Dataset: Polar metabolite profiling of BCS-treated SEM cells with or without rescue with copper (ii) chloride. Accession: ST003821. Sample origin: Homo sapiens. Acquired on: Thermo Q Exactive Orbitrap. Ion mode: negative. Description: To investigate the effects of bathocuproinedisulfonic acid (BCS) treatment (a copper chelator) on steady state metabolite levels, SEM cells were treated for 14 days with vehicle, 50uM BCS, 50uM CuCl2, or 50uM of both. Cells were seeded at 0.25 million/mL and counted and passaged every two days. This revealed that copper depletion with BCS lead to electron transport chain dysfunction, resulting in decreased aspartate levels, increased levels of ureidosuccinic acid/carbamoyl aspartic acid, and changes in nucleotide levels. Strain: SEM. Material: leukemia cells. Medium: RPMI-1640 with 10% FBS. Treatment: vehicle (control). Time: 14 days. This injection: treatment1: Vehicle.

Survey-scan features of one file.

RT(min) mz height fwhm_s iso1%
8.32 356.109 1.0e5 6 -
8.34 262.057 2.8e5 7 -
8.34 294.010 2.6e5 14 -
8.34 289.072 2.0e5 8 -
8.34 321.083 1.7e5 19 -
8.34 214.997 1.9e6 9 -
8.34 355.052 1.6e6 6 10
8.34 586.993 1.4e6 7 25
8.34 193.035 9.0e5 7 -
8.34 389.052 8.5e5 6 -
8.34 382.063 8.3e5 5 -
8.34 381.080 7.8e5 8 23
8.34 357.068 7.7e5 9 20
8.34 210.041 7.6e5 10 -
8.34 249.025 6.8e5 10 -
8.34 216.994 6.6e5 7 -
8.34 100.040 6.4e5 10 -
8.34 361.058 6.0e5 7 -
8.34 329.052 5.7e5 6 -
8.34 119.035 5.4e5 12 -
8.34 294.994 3.3e5 6 -
8.34 213.982 3.2e5 24 -
8.34 144.030 2.9e5 19 -
8.34 389.065 2.9e5 7 -
8.34 187.025 2.9e5 9 -
8.34 88.988 2.7e5 19 -
8.34 471.099 2.6e5 9 -
8.34 319.067 2.6e5 18 -
8.34 172.025 2.3e5 7 -
8.34 123.009 2.2e5 18 -
8.34 291.053 2.1e5 10 -
8.34 303.036 2.0e5 14 -
8.34 220.055 1.9e5 7 -
8.34 407.064 1.8e5 10 -
8.34 216.032 1.8e5 7 -
8.34 72.943 1.8e5 7 -
8.34 271.046 1.8e5 9 -
8.34 245.078 1.8e5 12 -
8.34 453.106 1.6e5 4 -
8.34 116.035 1.5e5 18 -
